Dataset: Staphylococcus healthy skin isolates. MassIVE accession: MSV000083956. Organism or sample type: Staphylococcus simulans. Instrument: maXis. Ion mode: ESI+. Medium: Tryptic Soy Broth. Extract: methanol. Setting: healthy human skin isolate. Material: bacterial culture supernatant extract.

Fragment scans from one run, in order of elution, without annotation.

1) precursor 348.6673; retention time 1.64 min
# main peaks [>15%]
110.0689, 147.0765, 227.1045, 244.1265, 253.0906
# other peaks [<15%]
84.0806, 86.0940, 201.1274, 207.0851, 225.0965, 233.0863, 245.0646, 245.1235, 254.0812, 270.1668, 275.0901, 322.1134, 340.1252

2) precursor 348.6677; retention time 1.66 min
# main peaks [>15%]
110.0701, 147.0736, 227.1027, 244.1286, 253.0928, 340.1235
# other peaks [<15%]
84.0393, 147.1118, 155.0877, 181.1012, 201.1235, 207.0830, 225.1190, 226.1147, 235.0847, 245.0723, 245.1306, 322.1158

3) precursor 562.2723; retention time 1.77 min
# main peaks [>15%]
562.2698
# other peaks [<15%]
215.1022, 215.1370, 217.0810, 219.1320, 243.1335, 244.1256, 245.0753, 246.0770, 316.1480, 344.1403, 345.1444, 358.1593, 429.2378, 456.2476, 546.2640, 559.2706, 560.2790

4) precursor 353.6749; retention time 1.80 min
# main peaks [>15%]
127.0841, 129.1039, 147.1114, 175.0898, 188.0711, 203.0811, 235.1100, 244.1254, 260.1967, 263.0998, 352.1424
# other peaks [<15%]
120.0684, 130.0460, 201.1222, 245.0743, 270.1834, 349.1602, 352.0847

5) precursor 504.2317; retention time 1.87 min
# main peaks [>15%]
244.1236, 245.1300, 261.1238, 344.1810, 502.2567
# other peaks [<15%]
132.0999, 133.0615, 147.0744, 187.1043, 197.1293, 201.1223, 215.1303, 227.1025, 233.1265, 373.1314, 487.1757, 501.2530, 501.3017

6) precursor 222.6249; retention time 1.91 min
# main peaks [>15%]
84.0427, 130.0480, 173.1266
# other peaks [<15%]
115.0849, 120.0656, 131.0518, 159.0692, 175.0756, 177.1057, 180.1026, 183.1640, 184.0912, 193.1325, 206.1174, 211.1647, 214.1125, 217.0786, 221.1126

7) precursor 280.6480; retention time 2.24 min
# main peaks [>15%]
86.0934, 102.0535, 103.0553, 116.0665, 120.0657, 129.0782, 132.0751, 151.0839, 183.1528, 197.1286, 199.1027, 201.1352, 203.1006, 204.0973, 215.1326, 231.0987, 244.1255, 245.1309

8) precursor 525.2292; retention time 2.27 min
# main peaks [>15%]
110.0707, 217.1153, 227.1123, 525.2290
# other peaks [<15%]
129.0995, 181.0986, 183.1453, 199.1034, 209.0998, 211.1426, 213.1184, 228.1154, 244.1231, 312.1913, 314.1643, 318.1632, 408.1785, 436.1836

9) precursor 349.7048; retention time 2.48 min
# main peaks [>15%]
86.0947, 129.1011, 132.0895, 132.1019, 143.1185, 171.1108, 183.1449, 186.0847, 211.1458, 215.1328, 217.1155, 244.1269, 244.1667, 290.1532, 312.1487, 312.1869
# other peaks [<15%]
227.1259, 348.1558

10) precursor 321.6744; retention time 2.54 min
# main peaks [>15%]
102.0527, 118.0842, 143.1157, 171.1095, 172.1146, 198.1201, 212.0997, 219.1480, 226.1177, 227.1205, 229.1172, 241.0820, 247.1294
# other peaks [<15%]
84.0466, 115.0843, 120.0826, 184.1053, 258.1063

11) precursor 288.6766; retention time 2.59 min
# main peaks [>15%]
110.0693, 116.0692, 223.1492, 251.1487
# other peaks [<15%]
86.0981, 106.0462, 110.0462, 116.0481, 117.0720, 178.1254, 179.1420, 188.0662, 206.1228, 224.1555, 226.1233, 252.1522, 269.1361, 287.1415

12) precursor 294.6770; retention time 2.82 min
# main peaks [>15%]
116.0698, 235.1492, 263.1497
# other peaks [<15%]
86.0969, 117.0750, 120.0793, 122.0708, 166.1172, 183.1477, 199.1011, 234.1470, 236.1335, 236.1592, 246.1164, 248.1422, 264.1123, 264.1516, 279.1427

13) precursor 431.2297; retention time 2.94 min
# main peaks [>15%]
86.0956, 215.1387, 217.1272, 230.1155, 243.1312, 244.1393, 244.1633, 245.1248, 271.0563
# other peaks [<15%]
104.0519, 116.0659, 167.0751, 215.1097, 218.1317, 226.1520, 337.2188, 359.1994, 391.2320

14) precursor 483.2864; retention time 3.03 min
# main peaks [>15%]
215.1371
# other peaks [<15%]
86.0949, 116.0675, 182.0813, 183.1492, 184.1529, 211.1424, 212.1476, 216.1367, 227.0999, 229.1550, 244.1230, 308.1925, 316.1846, 317.1825, 359.1476, 392.2373, 444.2484

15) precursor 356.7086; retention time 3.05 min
# main peaks [>15%]
229.1534, 240.1425
# other peaks [<15%]
112.0882, 116.0712, 120.0792, 169.1098, 180.0767, 181.1008, 183.1240, 195.1188, 197.1014, 223.1171, 230.1485, 231.0979, 241.1424, 291.1609, 300.1620, 337.1945

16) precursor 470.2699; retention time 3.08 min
# main peaks [>15%]
229.1515
# other peaks [<15%]
116.0673, 120.0779, 132.0981, 155.0764, 183.1466, 201.1006, 211.1431, 217.1317, 219.1230, 230.1525, 245.1245, 254.1464, 284.1206, 342.1807, 342.2266, 376.2223, 468.2589

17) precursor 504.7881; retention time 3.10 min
# main peaks [>15%]
230.1116
# other peaks [<15%]
116.0689, 183.1471, 198.1244, 213.0889, 215.1347, 226.1145, 231.1133, 245.1317, 261.1496, 279.1241, 289.1542, 329.1780, 339.2024, 371.1944, 390.2031, 468.2389, 503.2869

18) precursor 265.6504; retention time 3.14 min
# main peaks [>15%]
86.0951, 116.0576, 120.0829, 127.0850, 132.0803, 132.0936, 132.1073, 155.0808, 156.0826, 183.1497, 199.1306, 217.1256, 229.1475, 245.1270, 253.1337, 256.1454, 262.1517, 264.1193

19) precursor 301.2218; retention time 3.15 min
# main peaks [>15%]
102.0545, 116.0749, 155.0782, 158.0924, 166.0564, 175.1183, 176.1216, 198.1212, 199.1119, 200.1653, 209.0865, 240.1525, 242.1981, 245.1066, 257.1673, 261.1385, 277.1837, 279.1429

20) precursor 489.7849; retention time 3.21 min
# main peaks [>15%]
173.1266, 226.1176, 229.1540, 326.2061, 327.2078, 340.1585
# other peaks [<15%]
86.0964, 116.0692, 183.1431, 198.1232, 201.1229, 206.0922, 213.1226, 230.1563, 263.1383, 425.2511, 426.2451, 453.2458

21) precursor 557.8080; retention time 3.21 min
# main peaks [>15%]
116.0713, 197.1312, 203.0985, 215.1351, 217.1253, 229.1522, 230.1104, 231.0951, 244.1274, 245.1246, 249.1589, 272.1580, 273.1650, 326.1985, 360.1949, 385.2407, 534.2585, 555.3282

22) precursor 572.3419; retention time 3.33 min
# main peaks [>15%]
197.1264, 230.1123, 473.2715, 474.2791, 572.3414
# other peaks [<15%]
116.0721, 169.1328, 170.1360, 217.1326, 229.1563, 245.1295, 246.1335, 279.1654, 294.1741, 342.1821, 360.1769, 376.2057, 570.3491

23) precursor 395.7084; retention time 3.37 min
# main peaks [>15%]
116.0740, 120.0776, 217.1302, 229.1537, 230.1558, 233.1275, 245.1276, 261.1229
# other peaks [<15%]
91.0505, 136.0717, 218.1363, 223.1453, 237.1328, 245.0894, 302.1118, 302.1462, 350.2149, 384.2371

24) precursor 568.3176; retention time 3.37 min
# main peaks [>15%]
230.1115
# other peaks [<15%]
116.0697, 181.1352, 197.1222, 209.1244, 215.1354, 226.1178, 227.1189, 229.1541, 231.1175, 232.1164, 245.1089, 306.1750, 329.1735, 339.1863, 434.2346, 468.2434, 469.2518

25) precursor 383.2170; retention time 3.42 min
# main peaks [>15%]
116.0692, 211.1342, 229.1568, 230.1525, 255.1566, 299.1337
# other peaks [<15%]
175.1120, 182.0500, 200.1359, 201.1408, 209.1000, 247.1534, 267.1015, 296.1772, 323.1681, 333.1522, 339.1071, 368.2224

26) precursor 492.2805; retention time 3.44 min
# main peaks [>15%]
116.0689, 230.1114, 263.1382, 296.1927, 326.2025, 360.1902, 361.1933
# other peaks [<15%]
169.1307, 185.0925, 197.1272, 201.1264, 202.1192, 212.1004, 213.1225, 227.1047, 229.1535, 245.1303, 489.3053

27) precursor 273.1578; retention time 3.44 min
# main peaks [>15%]
130.0867, 210.1242, 273.1590
# other peaks [<15%]
84.0781, 156.0840, 165.0711, 196.1099, 197.1094, 211.1279, 227.0938, 228.1384, 230.1162, 246.1106

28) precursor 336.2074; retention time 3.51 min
# main peaks [>15%]
120.0799, 132.1011, 171.1485, 195.1097, 199.1384, 217.1283, 279.1656, 296.1912
# other peaks [<15%]
86.0923, 126.0519, 132.0761, 169.1321, 196.1069, 197.1288, 245.1264, 294.1808, 314.1637, 314.1803

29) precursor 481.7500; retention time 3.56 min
# main peaks [>15%]
120.0790, 171.1128, 217.1310, 223.1058, 224.1104, 227.0990, 229.1544, 244.1227, 245.1257, 326.1718
# other peaks [<15%]
116.0669, 143.1177, 169.1331, 199.1020, 223.1544, 246.1260, 364.2002, 479.2730

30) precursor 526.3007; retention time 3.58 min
# main peaks [>15%]
116.0714, 171.0891, 215.1363, 227.1513, 312.1697, 395.2253, 526.2968
# other peaks [<15%]
120.0772, 169.0792, 181.0962, 195.1146, 229.1523, 235.1399, 268.1501, 284.1693, 310.1500, 413.2164, 524.2912

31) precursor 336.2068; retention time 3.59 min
# main peaks [>15%]
86.0981, 98.0620, 103.0522, 120.0685, 120.0807, 132.1010, 167.1136, 170.0333, 171.1505, 183.1378, 184.1365, 195.1143, 197.1307, 199.1387, 212.1330, 249.1123, 294.1863, 296.1768

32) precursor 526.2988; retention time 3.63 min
# main peaks [>15%]
86.0969, 171.0958, 178.0237, 213.0815, 229.1488, 237.1111, 237.1279, 245.1145, 256.1172, 259.0966, 261.1234, 291.1371, 326.2036, 357.2072, 383.2359, 391.1633, 395.2292, 526.3016

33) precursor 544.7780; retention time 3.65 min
# main peaks [>15%]
116.0697, 211.1063, 229.1532, 233.1279, 325.1437, 376.1756
# other peaks [<15%]
136.0756, 183.1530, 212.1126, 230.1558, 245.1202, 247.1557, 284.1289, 326.2002, 342.1821, 436.1790, 453.2011, 454.2026

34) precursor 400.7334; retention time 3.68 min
# main peaks [>15%]
116.0693, 175.1064, 183.1484, 229.1537, 334.1870, 362.1812
# other peaks [<15%]
110.0432, 120.0608, 207.1027, 217.1304, 226.0948, 229.0688, 263.1316, 274.1580, 283.1337, 300.1628, 326.1746, 399.2135

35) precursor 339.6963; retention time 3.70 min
# main peaks [>15%]
116.0695, 185.1082, 212.1145, 213.1219, 325.2031
# other peaks [<15%]
86.0881, 94.0643, 117.0710, 120.0750, 166.0906, 183.0867, 195.0820, 197.1093, 214.0917, 223.0824, 281.1869, 326.2009, 336.1879

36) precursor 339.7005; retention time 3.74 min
# main peaks [>15%]
116.0687, 117.0744, 183.0894, 185.1055, 212.1151, 213.1193, 240.1157, 325.1965
# other peaks [<15%]
195.0952, 213.0864, 223.0898, 240.0884, 285.1656, 289.1919, 311.1513, 323.1067, 326.1756, 326.2083

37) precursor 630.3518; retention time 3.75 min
# main peaks [>15%]
187.1065, 229.1519, 230.1585
# other peaks [<15%]
110.0718, 116.0703, 215.0963, 217.1274, 229.1023, 230.1045, 244.1256, 251.1427, 326.2083, 344.1459, 365.1998, 376.1912, 455.2644, 627.3447, 628.2910

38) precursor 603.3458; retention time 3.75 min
# main peaks [>15%]
116.0697, 217.1345, 229.1502, 233.1241, 241.1600, 243.1084, 244.1282, 245.1110, 255.1120, 256.1153, 283.1105, 300.1922, 326.1638, 326.2125, 344.1807, 360.1809, 361.1848, 583.3057

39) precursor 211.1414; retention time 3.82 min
# main peaks [>15%]
183.1467, 211.1407
# other peaks [<15%]
114.0812, 148.9852, 184.1524, 195.1385

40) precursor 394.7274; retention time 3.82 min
# main peaks [>15%]
90.0428, 118.0829, 129.0949, 143.0791, 170.0638, 217.1297, 222.1260, 229.1508, 230.1544, 236.1340, 237.1205, 244.1578, 245.9845, 253.2099, 265.1360, 316.1745, 324.2034, 349.1413

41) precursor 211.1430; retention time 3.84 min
# main peaks [>15%]
183.1489, 211.1405
# other peaks [<15%]
165.1387, 178.0882, 193.1187, 195.1058

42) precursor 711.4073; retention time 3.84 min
# main peaks [>15%]
116.0728, 189.1219, 197.1312, 229.1520, 243.1300, 244.1239, 245.1151, 268.1598, 298.1771, 344.1807, 345.1796, 428.2173, 455.2625, 496.3109, 583.3010
# other peaks [<15%]
228.1029, 383.2336, 627.3411

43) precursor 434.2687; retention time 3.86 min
# main peaks [>15%]
86.0970, 120.0706, 132.0984, 133.1016, 169.1332, 195.1124, 197.1233, 217.1259, 280.1873, 295.6881, 296.1917, 342.1657, 367.2668, 368.2584, 393.2470, 395.2640, 396.2743, 397.2883

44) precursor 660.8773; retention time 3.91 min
# main peaks [>15%]
167.1128, 169.1337, 195.1113, 197.1274, 217.1315, 227.1008, 229.1528, 230.1141, 245.1091, 268.1640, 296.1927, 342.1745, 344.1765, 345.1816, 395.2656, 472.2241, 583.3218, 659.3400

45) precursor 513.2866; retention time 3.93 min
# main peaks [>15%]
116.0658, 171.1481, 199.1396, 217.1323, 227.1191, 229.1530, 245.1074, 246.1150, 283.1045
# other peaks [<15%]
155.1104, 169.1295, 192.0936, 199.1021, 209.0936, 247.1113, 303.1100, 358.2141, 360.1885

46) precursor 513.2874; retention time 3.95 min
# main peaks [>15%]
116.0700, 171.1497, 199.1426, 215.1399, 217.1359, 227.1126, 229.1496, 245.1173, 283.1081, 312.1879
# other peaks [<15%]
110.0737, 131.1037, 184.8044, 217.0965, 251.1167, 285.0953, 396.2294, 416.1313

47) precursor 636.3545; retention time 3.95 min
# main peaks [>15%]
116.0674, 120.0816, 183.1458, 217.1259, 227.1035, 229.1194, 229.1491, 230.1066, 247.1428, 344.1739, 346.2134, 455.2597, 480.2292, 611.3363, 611.3615
# other peaks [<15%]
169.0934, 342.1785, 427.2814

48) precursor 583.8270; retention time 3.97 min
# main peaks [>15%]
199.1075, 217.1383, 227.1034, 242.1466, 263.1402, 342.1839, 344.1802, 360.1917, 361.1975, 455.2718
# other peaks [<15%]
183.1182, 229.1552, 241.1558, 244.1240, 245.1303, 247.1307, 300.1449, 345.1840

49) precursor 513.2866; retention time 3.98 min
# main peaks [>15%]
199.1405, 217.1321, 229.1548, 245.1138, 416.1779
# other peaks [<15%]
116.0725, 227.0915, 245.0867, 249.0865, 255.1216, 256.1177, 259.1149, 279.1314, 297.2093, 306.1414, 319.1283, 342.1819, 360.1861

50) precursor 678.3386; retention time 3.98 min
# main peaks [>15%]
116.0722, 183.1484, 215.1314, 223.1545, 229.1521, 230.1151, 243.1500, 245.1087, 279.1267, 325.1343, 326.1400, 326.2076, 344.1891, 353.1404, 427.2496, 453.2121, 455.2653, 678.3308

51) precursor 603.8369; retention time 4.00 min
# main peaks [>15%]
155.0804, 213.0926, 229.1547, 230.1099, 230.1624, 245.1287, 249.1602, 270.1882, 312.1475, 317.1623, 344.1806, 383.2280, 384.2280, 385.2269, 393.1663, 399.2003, 411.2217, 574.2825

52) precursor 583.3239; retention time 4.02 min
# main peaks [>15%]
116.0708, 163.0560, 183.1478, 211.1423, 217.1272, 227.1075, 229.1514, 230.1127, 232.1258, 244.1247, 245.1107, 259.1125, 326.2113, 344.1800, 345.1884, 360.1946, 469.2509, 570.8074

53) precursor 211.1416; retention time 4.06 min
# main peaks [>15%]
211.1403
# other peaks [<15%]
86.0965, 98.0609, 105.0369, 125.0610, 138.1083, 139.1324, 149.0602, 162.0091, 169.0747, 169.0977, 183.0681, 183.0913, 183.1397, 192.0589, 193.0745, 193.1230, 194.1119

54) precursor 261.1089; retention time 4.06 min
# main peaks [>15%]
136.0742, 146.0560, 158.0599, 261.1071
# other peaks [<15%]
233.1312

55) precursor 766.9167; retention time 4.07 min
# main peaks [>15%]
169.1309, 199.1066, 227.0982, 229.1140, 245.1137, 266.1070, 292.1306, 342.1746, 344.1777, 345.1821, 381.2106, 409.2048, 410.2061, 508.2832, 583.3209, 584.3102, 607.3403, 608.3416

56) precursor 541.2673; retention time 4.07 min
# main peaks [>15%]
116.0706, 132.1023, 169.1329, 197.1254, 223.1444, 229.1537, 251.1334, 279.1623, 294.1789, 310.1385, 342.1787, 376.2224, 381.2107, 395.2628, 409.2051, 473.2727, 474.2744, 508.2742

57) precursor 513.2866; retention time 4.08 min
# main peaks [>15%]
116.0702, 229.1501, 245.1099, 246.1137
# other peaks [<15%]
126.0403, 185.1381, 199.1402, 200.1489, 215.1359, 223.1120, 230.1657, 244.1274, 283.0994, 330.2112, 350.1354, 360.1760, 377.2038, 395.2471

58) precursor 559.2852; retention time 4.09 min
# main peaks [>15%]
120.0778, 229.1234, 229.1516, 230.1130, 263.1419, 306.1445, 344.1854, 391.1707, 407.1925, 420.7099, 503.2487, 503.7493, 559.2876
# other peaks [<15%]
133.0787, 217.1289, 294.1351, 323.6664, 342.1730

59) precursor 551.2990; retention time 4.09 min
# main peaks [>15%]
132.1023, 169.1301, 183.1447, 197.1290, 213.1302, 229.1607, 230.1132, 245.1199, 310.1371, 342.1808, 409.2077, 434.2424, 473.2778, 495.2557, 496.2715, 508.2730, 509.2702, 510.2907

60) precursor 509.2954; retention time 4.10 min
# main peaks [>15%]
116.0632, 177.0978, 229.1549, 230.1545, 235.1442, 240.1731, 244.1230, 245.1066, 279.1698, 281.1517, 282.1576, 283.1104, 326.2092, 341.1231, 342.2009, 359.1864, 392.7503, 394.2357

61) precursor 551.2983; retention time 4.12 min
# main peaks [>15%]
230.1128, 337.2212, 359.1510, 365.2123, 473.2804
# other peaks [<15%]
183.1444, 213.0805, 229.1596, 231.1142, 234.1119, 245.1162, 263.0951, 263.1298, 367.2276, 395.2571, 473.2433, 495.2665, 508.2627

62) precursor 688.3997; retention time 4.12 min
# main peaks [>15%]
116.0677, 183.1503, 211.1416, 212.1003, 214.1113, 215.1383, 227.1009, 229.1524, 230.1147, 230.1571, 244.1275, 245.1111, 250.1143, 326.2048, 344.1901, 363.1995, 573.3391, 688.4055

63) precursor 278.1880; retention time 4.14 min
# main peaks [>15%]
233.0747, 233.1283, 251.0794, 278.1861
# other peaks [<15%]
91.0520, 117.0627, 191.0832, 203.0456, 205.0514, 205.0831, 205.1142, 218.0992, 219.0923, 222.1860, 231.1172, 234.1304, 252.0754, 259.1021

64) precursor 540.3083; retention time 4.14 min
# main peaks [>15%]
116.0711, 132.0989, 136.0764, 169.1300, 229.1503, 245.1143, 261.0902, 284.1563, 296.1953, 310.1409, 326.2080, 395.2714, 396.2728, 409.2470, 473.2733, 474.2775, 508.2749, 525.2142

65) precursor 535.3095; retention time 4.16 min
# main peaks [>15%]
116.0690, 180.1023, 211.1430, 215.1302, 229.1568, 230.1093, 255.1030, 256.1295, 261.1432, 265.1785, 293.1817, 321.1765, 344.1602, 348.1833, 388.1351, 420.2002, 439.2596, 535.3066

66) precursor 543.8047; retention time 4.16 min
# main peaks [>15%]
116.0714, 173.1390, 207.1128, 208.1265, 229.1538, 233.1372, 235.1389, 244.1277, 263.1404, 535.2147
# other peaks [<15%]
96.0453, 226.1541, 233.1152, 255.1138, 259.0938, 293.0979, 342.1800, 367.6917

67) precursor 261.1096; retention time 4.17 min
# main peaks [>15%]
242.1263, 261.1081
# other peaks [<15%]
136.0726, 189.1684, 258.8867

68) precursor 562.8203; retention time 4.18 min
# main peaks [>15%]
118.0853, 171.1405, 195.1073, 201.1181, 215.1369, 217.1323, 227.1004, 229.1543, 230.1171, 235.1328, 244.1318, 245.1193, 326.1611, 344.1756, 353.1753, 455.2688, 486.2719, 496.2360

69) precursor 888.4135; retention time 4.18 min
# main peaks [>15%]
229.1542, 286.1733, 318.1779, 383.2208, 517.2402, 526.2093, 563.2399, 608.2120, 650.2771, 660.2950, 789.3463, 790.3432, 790.3951, 888.4086
# other peaks [<15%]
509.1486, 521.3422, 604.2858, 618.3635

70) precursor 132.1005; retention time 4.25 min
# main peaks [>15%]
86.0971, 132.1008

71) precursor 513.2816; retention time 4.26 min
# main peaks [>15%]
238.0465, 245.1119, 246.1356, 279.0474, 299.0928, 301.2042
# other peaks [<15%]
86.0996, 172.1388, 180.1015, 183.1468, 245.0712, 252.1446, 261.1222, 322.1687, 356.1974, 359.2072, 367.1117, 511.2780

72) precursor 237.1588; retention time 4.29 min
# main peaks [>15%]
237.1576
# other peaks [<15%]
115.0770, 150.0997, 163.0900, 164.0890, 177.0735, 191.1558, 193.1383, 193.1688, 194.0824, 194.1037, 208.1333

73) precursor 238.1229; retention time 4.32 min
# main peaks [>15%]
95.0855, 163.0748, 181.1023, 190.1207, 191.1029, 193.1681, 197.1298, 221.1151, 238.1255
# other peaks [<15%]
195.1676, 206.1011

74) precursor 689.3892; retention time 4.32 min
# main peaks [>15%]
229.1515, 251.0972, 326.2065, 687.3705
# other peaks [<15%]
186.0935, 197.1333, 203.1465, 210.0391, 230.1059, 230.1561, 245.1128, 247.1188, 253.1170, 273.1564, 296.1636, 327.2150, 349.1923, 440.2578
